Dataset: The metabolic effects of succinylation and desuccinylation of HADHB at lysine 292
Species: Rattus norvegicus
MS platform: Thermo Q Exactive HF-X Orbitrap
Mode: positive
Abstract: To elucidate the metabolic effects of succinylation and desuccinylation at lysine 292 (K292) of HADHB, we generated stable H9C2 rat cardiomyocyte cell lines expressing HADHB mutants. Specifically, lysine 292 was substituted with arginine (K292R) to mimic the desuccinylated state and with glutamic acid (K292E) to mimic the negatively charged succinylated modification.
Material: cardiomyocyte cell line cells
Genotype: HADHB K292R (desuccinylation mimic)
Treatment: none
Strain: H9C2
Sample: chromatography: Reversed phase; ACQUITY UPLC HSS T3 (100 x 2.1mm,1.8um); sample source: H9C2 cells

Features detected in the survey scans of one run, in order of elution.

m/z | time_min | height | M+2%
674.514 | 6.40 | 1.2e6 | -
345.265 | 6.40 | 9.9e5 | -
781.560 | 6.41 | 4.9e6 | -
338.342 | 6.41 | 2.7e6 | -
267.159 | 6.41 | 1.8e6 | -
762.598 | 6.41 | 1.7e6 | -
103.055 | 6.41 | 1.6e6 | -
83.392 | 6.41 | 1.3e6 | -
433.209 | 6.41 | 1.2e6 | -
397.201 | 6.42 | 3.5e6 | -
527.321 | 6.42 | 3.1e6 | -
740.527 | 6.42 | 2.6e6 | -
692.564 | 6.42 | 2.0e6 | -
729.521 | 6.42 | 1.5e6 | -
93.141 | 6.42 | 1.2e6 | -
112.051 | 6.42 | 8.0e5 | -
186.185 | 6.43 | 6.7e6 | -
121.101 | 6.43 | 3.5e6 | -
311.258 | 6.43 | 2.4e6 | -
279.232 | 6.43 | 2.3e6 | -
221.154 | 6.43 | 1.9e6 | -
112.896 | 6.43 | 1.8e6 | -
335.278 | 6.43 | 1.5e6 | -
846.641 | 6.43 | 1.1e6 | -
202.970 | 6.43 | 1.1e6 | -
98.061 | 6.43 | 8.1e5 | -
297.242 | 6.45 | 4.8e6 | -
125.096 | 6.45 | 4.3e6 | -
284.295 | 6.45 | 2.9e6 | -
522.357 | 6.45 | 2.9e6 | -
149.132 | 6.45 | 2.4e6 | -
257.231 | 6.45 | 2.0e6 | -
151.148 | 6.45 | 2.0e6 | -
208.206 | 6.45 | 1.8e6 | -
249.233 | 6.45 | 1.6e6 | -
890.680 | 6.45 | 1.4e6 | -
146.081 | 6.45 | 1.1e6 | -
268.227 | 6.46 | 4.8e6 | -
546.321 | 6.46 | 4.5e6 | -
518.324 | 6.46 | 4.0e6 | -
291.243 | 6.46 | 3.1e6 | -
791.579 | 6.46 | 2.4e6 | -
288.253 | 6.46 | 2.2e6 | -
700.527 | 6.46 | 1.9e6 | -
183.080 | 6.46 | 1.8e6 | -
101.071 | 6.46 | 1.6e6 | -
78.397 | 6.46 | 1.1e6 | -
366.373 | 6.46 | 1.1e6 | -
525.305 | 6.47 | 3.8e6 | -
355.070 | 6.47 | 3.4e6 | -
358.368 | 6.47 | 2.9e6 | -
256.264 | 6.47 | 2.5e6 | -
476.276 | 6.47 | 2.1e6 | -
307.247 | 6.47 | 1.9e6 | -
263.222 | 6.47 | 1.2e6 | -
456.352 | 6.48 | 4.6e6 | -
373.255 | 6.48 | 2.4e6 | -
730.591 | 6.48 | 2.3e6 | -
198.186 | 6.48 | 2.1e6 | -
324.274 | 6.48 | 2.1e6 | -
239.201 | 6.48 | 1.3e6 | -
219.175 | 6.50 | 5.0e6 | -
398.326 | 6.50 | 4.1e6 | -
469.349 | 6.50 | 2.0e6 | -
609.524 | 6.50 | 1.7e6 | -
395.300 | 6.50 | 1.6e6 | -
146.019 | 6.50 | 1.5e6 | -
412.325 | 6.51 | 7.5e6 | -
191.106 | 6.51 | 5.6e6 | -
781.551 | 6.51 | 5.6e6 | -
215.106 | 6.51 | 4.4e6 | -
203.071 | 6.51 | 3.3e6 | -
723.519 | 6.51 | 3.1e6 | -
740.517 | 6.51 | 2.9e6 | -
161.133 | 6.51 | 1.6e6 | -
256.299 | 6.51 | 1.6e6 | -
500.378 | 6.51 | 1.5e6 | -
328.321 | 6.51 | 1.4e6 | -
221.190 | 6.51 | 1.3e6 | -
78.505 | 6.51 | 1.2e6 | -
120.081 | 6.51 | 1.2e6 | -
81.169 | 6.51 | 1.1e6 | -
78.400 | 6.51 | 1.1e6 | -
704.635 | 6.51 | 7.1e5 | -
493.282 | 6.52 | 5.8e6 | -
794.601 | 6.52 | 4.6e6 | -
343.285 | 6.52 | 4.1e6 | -
692.515 | 6.52 | 3.8e6 | -
528.309 | 6.52 | 3.7e6 | -
436.227 | 6.52 | 1.1e6 | -
468.347 | 6.53 | 6.4e6 | -
437.320 | 6.53 | 4.1e6 | -
439.321 | 6.53 | 2.3e6 | -
278.248 | 6.53 | 2.2e6 | -
129.128 | 6.53 | 1.5e6 | -
105.043 | 6.55 | 5.2e6 | -
227.201 | 6.55 | 3.3e6 | -
762.587 | 6.55 | 2.5e6 | -
386.327 | 6.55 | 2.0e6 | -
237.112 | 6.55 | 1.9e6 | -
516.303 | 6.55 | 1.6e6 | -
96.922 | 6.55 | 1.4e6 | -
239.106 | 6.55 | 1.3e6 | -
123.579 | 6.55 | 1.3e6 | -
769.586 | 6.56 | 3.3e6 | -
727.548 | 6.56 | 3.0e6 | -
318.191 | 6.56 | 2.5e6 | -
791.567 | 6.56 | 2.3e6 | -
301.164 | 6.56 | 2.3e6 | -
269.138 | 6.56 | 1.4e6 | -
890.680 | 6.56 | 1.4e6 | -
370.224 | 6.56 | 1.1e6 | -
708.607 | 6.56 | 1.0e6 | -
774.532 | 6.57 | 7.0e6 | -
84.081 | 6.57 | 3.3e6 | -
742.532 | 6.57 | 2.0e6 | -
846.654 | 6.57 | 1.8e6 | -
136.940 | 6.57 | 1.5e6 | -
530.322 | 6.57 | 1.3e6 | -
764.558 | 6.58 | 3.0e6 | -
359.290 | 6.58 | 3.0e6 | -
342.287 | 6.58 | 2.2e6 | -
90.324 | 6.58 | 2.1e6 | -
741.523 | 6.58 | 1.7e6 | -
758.635 | 6.58 | 1.2e6 | -
120.966 | 6.58 | 1.2e6 | -
90.327 | 6.58 | 1.2e6 | -
80.502 | 6.58 | 1.0e6 | -
781.557 | 6.60 | 8.1e6 | -
754.532 | 6.60 | 8.0e6 | -
773.593 | 6.60 | 7.4e6 | -
722.503 | 6.60 | 7.2e6 | -
78.173 | 6.60 | 6.7e6 | -
385.273 | 6.60 | 6.3e6 | -
343.291 | 6.60 | 6.1e6 | -
380.317 | 6.60 | 6.0e6 | -
391.285 | 6.60 | 5.9e6 | -
832.580 | 6.60 | 5.4e6 | -
353.100 | 6.60 | 4.8e6 | -
836.615 | 6.60 | 4.4e6 | -
78.176 | 6.60 | 3.4e6 | -
510.391 | 6.60 | 2.9e6 | -
572.336 | 6.60 | 2.8e6 | -
195.138 | 6.60 | 2.8e6 | -
797.590 | 6.60 | 2.6e6 | -
738.541 | 6.60 | 2.6e6 | -
508.377 | 6.60 | 2.6e6 | -
719.597 | 6.60 | 2.5e6 | -
231.138 | 6.60 | 2.4e6 | -
84.287 | 6.60 | 2.3e6 | -
194.154 | 6.60 | 1.9e6 | -
78.287 | 6.60 | 1.7e6 | -
677.551 | 6.60 | 1.7e6 | -
199.169 | 6.60 | 1.6e6 | -
269.175 | 6.60 | 1.6e6 | -
87.065 | 6.60 | 1.3e6 | -
374.364 | 6.61 | 6.1e6 | -
787.601 | 6.61 | 3.0e6 | -
234.186 | 6.61 | 2.9e6 | -
764.524 | 6.61 | 2.8e6 | -
804.551 | 6.61 | 2.7e6 | -
79.990 | 6.61 | 2.7e6 | -
728.518 | 6.61 | 2.5e6 | -
78.503 | 6.61 | 2.3e6 | -
183.134 | 6.61 | 2.0e6 | -
337.274 | 6.61 | 1.9e6 | -
288.199 | 6.62 | 7.5e6 | -
770.572 | 6.62 | 6.4e6 | -
238.035 | 6.62 | 3.4e6 | -
742.576 | 6.62 | 3.2e6 | -
663.453 | 6.62 | 2.1e6 | -
125.000 | 6.62 | 1.8e6 | -
183.143 | 6.62 | 1.7e6 | -
759.657 | 6.62 | 1.6e6 | -
78.505 | 6.62 | 1.3e6 | -
90.065 | 6.62 | 1.1e6 | -
84.284 | 6.63 | 4.1e6 | -
676.547 | 6.63 | 3.7e6 | -
81.396 | 6.63 | 3.7e6 | -
835.682 | 6.63 | 3.6e6 | -
834.671 | 6.63 | 3.6e6 | -
462.371 | 6.63 | 3.1e6 | -
818.598 | 6.63 | 2.9e6 | -
86.950 | 6.63 | 2.4e6 | -
87.062 | 6.63 | 1.5e6 | -
759.488 | 6.63 | 1.5e6 | -
177.127 | 6.63 | 1.3e6 | -
122.060 | 6.63 | 1.2e6 | -
125.570 | 6.63 | 1.1e6 | -
84.507 | 6.63 | 1.0e6 | -
81.393 | 6.65 | 7.2e6 | -
327.297 | 6.65 | 7.0e6 | -
790.578 | 6.65 | 6.4e6 | -
678.508 | 6.65 | 5.6e6 | -
774.537 | 6.65 | 5.6e6 | -
461.367 | 6.65 | 5.0e6 | -
209.153 | 6.65 | 4.9e6 | -
874.690 | 6.65 | 4.8e6 | -
796.587 | 6.65 | 4.6e6 | -
344.301 | 6.65 | 4.5e6 | -
718.593 | 6.65 | 4.3e6 | -
81.505 | 6.65 | 3.6e6 | -
252.159 | 6.65 | 3.1e6 | -
78.285 | 6.65 | 3.0e6 | -
312.326 | 6.65 | 2.7e6 | -
147.080 | 6.65 | 2.6e6 | -
105.083 | 6.65 | 2.4e6 | -
693.524 | 6.65 | 2.3e6 | -
295.227 | 6.65 | 2.1e6 | -
816.590 | 6.65 | 2.0e6 | -
84.395 | 6.65 | 1.9e6 | -
408.390 | 6.65 | 1.8e6 | -
392.288 | 6.65 | 1.7e6 | -
189.638 | 6.65 | 1.6e6 | -
84.398 | 6.65 | 1.6e6 | -
78.614 | 6.65 | 1.2e6 | -
708.546 | 6.66 | 8.0e6 | -
297.082 | 6.66 | 7.6e6 | -
326.292 | 6.66 | 5.0e6 | -
253.163 | 6.66 | 4.0e6 | -
755.537 | 6.66 | 3.4e6 | -
778.568 | 6.66 | 3.3e6 | -
437.345 | 6.66 | 3.3e6 | -
455.379 | 6.66 | 2.7e6 | -
416.318 | 6.66 | 2.3e6 | -
820.588 | 6.66 | 2.3e6 | -
798.594 | 6.66 | 2.2e6 | -
175.898 | 6.66 | 1.5e6 | -
189.647 | 6.66 | 1.3e6 | -
183.393 | 6.66 | 1.2e6 | -
387.289 | 6.67 | 6.4e6 | -
346.332 | 6.67 | 3.5e6 | -
753.557 | 6.67 | 2.9e6 | -
133.101 | 6.67 | 2.5e6 | -
175.889 | 6.67 | 2.2e6 | -
137.096 | 6.68 | 5.7e6 | -
286.311 | 6.68 | 4.4e6 | -
407.387 | 6.70 | 5.5e6 | -
356.353 | 6.70 | 3.5e6 | -
101.093 | 6.71 | 7.3e6 | -
509.341 | 6.71 | 4.8e6 | -
692.515 | 6.71 | 2.8e6 | -
339.338 | 6.72 | 5.4e6 | -
104.112 | 6.72 | 3.2e6 | -
466.295 | 6.72 | 2.7e6 | -
425.344 | 6.73 | 7.4e6 | -
570.356 | 6.73 | 6.1e6 | -
454.336 | 6.73 | 6.0e6 | -
233.154 | 6.73 | 5.2e6 | -
410.311 | 6.73 | 4.1e6 | -
373.297 | 6.73 | 3.2e6 | -
199.169 | 6.73 | 3.1e6 | -
280.264 | 6.73 | 3.0e6 | -
928.878 | 6.76 | 5.8e6 | -
929.882 | 6.76 | 5.5e6 | -
131.534 | 6.76 | 2.5e6 | -
382.316 | 6.77 | 4.9e6 | -
548.509 | 6.77 | 4.2e6 | -
522.504 | 6.77 | 4.1e6 | -
131.629 | 6.77 | 2.4e6 | -
504.306 | 6.78 | 6.1e6 | -
549.517 | 6.78 | 2.7e6 | -
86.953 | 6.78 | 1.3e6 | -
738.541 | 6.80 | 2.7e6 | -
163.075 | 6.81 | 3.1e6 | -
98.984 | 6.81 | 2.4e6 | -
135.081 | 6.81 | 2.0e6 | -
546.357 | 6.82 | 6.6e6 | -
518.324 | 6.82 | 4.3e6 | -
719.535 | 6.82 | 3.4e6 | -
140.011 | 6.82 | 2.8e6 | -
124.082 | 6.82 | 2.7e6 | -
771.573 | 6.82 | 2.3e6 | -
778.568 | 6.82 | 2.2e6 | -
296.259 | 6.82 | 2.0e6 | -
175.889 | 6.82 | 1.5e6 | -
78.397 | 6.82 | 1.4e6 | -
339.290 | 6.83 | 4.6e6 | -
796.588 | 6.83 | 3.6e6 | -
691.558 | 6.83 | 3.3e6 | -
730.591 | 6.83 | 2.8e6 | -
149.096 | 6.83 | 2.7e6 | -
804.551 | 6.83 | 2.4e6 | -
408.388 | 6.83 | 1.7e6 | -
175.897 | 6.83 | 1.4e6 | -
279.231 | 6.83 | 1.4e6 | -
84.398 | 6.83 | 1.3e6 | -
120.966 | 6.83 | 1.3e6 | -
125.000 | 6.83 | 1.1e6 | -
352.307 | 6.85 | 7.1e6 | -
296.186 | 6.85 | 6.1e6 | -
271.226 | 6.85 | 4.9e6 | -
340.292 | 6.85 | 2.0e6 | -
223.064 | 6.85 | 1.5e6 | -
794.612 | 6.86 | 7.0e6 | -
764.558 | 6.86 | 3.4e6 | -
300.290 | 6.86 | 2.0e6 | -
123.080 | 6.86 | 1.7e6 | -
700.527 | 6.86 | 1.7e6 | -
89.841 | 6.86 | 1.4e6 | -
189.646 | 6.86 | 1.1e6 | -
309.206 | 6.87 | 6.0e6 | -
790.578 | 6.87 | 5.5e6 | -
812.610 | 6.87 | 3.9e6 | -
329.196 | 6.87 | 3.8e6 | -
113.060 | 6.87 | 3.5e6 | -
663.453 | 6.87 | 2.6e6 | -
740.527 | 6.87 | 2.2e6 | -
141.091 | 6.87 | 2.2e6 | -
693.524 | 6.87 | 1.9e6 | -
679.506 | 6.87 | 1.8e6 | -
78.503 | 6.87 | 1.7e6 | -
87.174 | 6.87 | 1.3e6 | -
692.574 | 6.87 | 1.2e6 | -
84.508 | 6.87 | 9.7e5 | -
204.138 | 6.88 | 3.1e6 | -
433.178 | 6.88 | 3.1e6 | -
833.585 | 6.88 | 2.9e6 | -
728.518 | 6.88 | 2.5e6 | -
742.576 | 6.88 | 2.2e6 | -
302.216 | 6.88 | 1.5e6 | -
201.164 | 6.88 | 1.4e6 | -
836.615 | 6.90 | 3.7e6 | -
818.598 | 6.90 | 2.0e6 | -
249.185 | 6.90 | 1.2e6 | -
127.123 | 6.90 | 8.8e5 | -
221.117 | 6.91 | 4.3e6 | -
294.207 | 6.91 | 4.2e6 | -
101.071 | 6.91 | 1.4e6 | -
161.096 | 6.91 | 1.4e6 | -
830.570 | 6.91 | 1.3e6 | -
130.586 | 6.91 | 1.3e6 | -
614.464 | 6.91 | 1.2e6 | -
78.614 | 6.91 | 9.7e5 | -
530.322 | 6.92 | 4.7e6 | -
410.311 | 6.92 | 2.2e6 | -
736.574 | 6.92 | 2.0e6 | -
239.106 | 6.92 | 1.8e6 | -
258.242 | 6.92 | 1.5e6 | -
304.300 | 6.92 | 9.5e5 | -
480.346 | 6.93 | 6.1e6 | -
454.339 | 6.93 | 4.7e6 | -
242.284 | 6.93 | 4.1e6 | -
498.363 | 6.93 | 3.3e6 | -
542.389 | 6.93 | 2.2e6 | -
555.411 | 6.96 | 7.1e6 | -
326.342 | 6.96 | 2.0e6 | -
132.099 | 6.97 | 4.7e6 | -
272.258 | 6.97 | 3.5e6 | -
327.202 | 6.97 | 2.9e6 | -
121.344 | 6.97 | 2.9e6 | -
143.106 | 6.97 | 1.7e6 | -
239.149 | 6.98 | 8.0e6 | -
357.261 | 6.98 | 6.8e6 | -
121.099 | 6.98 | 6.5e6 | -
99.085 | 6.98 | 4.1e6 | -
110.338 | 6.98 | 3.2e6 | -
313.235 | 6.98 | 2.9e6 | -
110.342 | 6.98 | 2.7e6 | -
513.419 | 6.98 | 2.5e6 | -
121.349 | 6.98 | 2.4e6 | -
105.831 | 6.98 | 2.3e6 | -
99.081 | 7.00 | 7.1e6 | -
556.440 | 7.00 | 2.8e6 | -
94.824 | 7.00 | 2.4e6 | -
195.123 | 7.00 | 1.5e6 | -
94.827 | 7.00 | 1.5e6 | -
787.602 | 7.01 | 3.7e6 | -
512.417 | 7.02 | 6.9e6 | -
78.503 | 7.02 | 1.4e6 | -
833.585 | 7.03 | 1.8e6 | -
81.507 | 7.03 | 1.4e6 | -
86.950 | 7.03 | 1.3e6 | -
794.606 | 7.04 | 5.2e6 | -
762.591 | 7.04 | 5.1e6 | -
510.354 | 7.04 | 3.9e6 | -
742.576 | 7.04 | 2.0e6 | -
190.050 | 7.04 | 1.9e6 | -
525.524 | 7.04 | 1.9e6 | -
260.238 | 7.04 | 1.8e6 | -
301.142 | 7.04 | 1.8e6 | -
160.133 | 7.04 | 1.4e6 | -
89.841 | 7.04 | 1.0e6 | -
718.583 | 7.06 | 4.6e6 | -
124.087 | 7.06 | 4.3e6 | -
770.572 | 7.06 | 2.9e6 | -
836.615 | 7.06 | 2.7e6 | -
120.102 | 7.06 | 1.6e6 | -
691.548 | 7.06 | 1.6e6 | -
390.336 | 7.06 | 1.5e6 | -
514.394 | 7.06 | 1.2e6 | -
759.488 | 7.06 | 1.1e6 | -
341.269 | 7.06 | 8.9e5 | -
768.584 | 7.07 | 7.2e6 | -
280.249 | 7.07 | 6.5e6 | -
86.097 | 7.07 | 5.9e6 | -
769.597 | 7.07 | 2.9e6 | -
796.587 | 7.07 | 2.5e6 | -
558.433 | 7.07 | 1.9e6 | -
663.453 | 7.07 | 1.8e6 | -
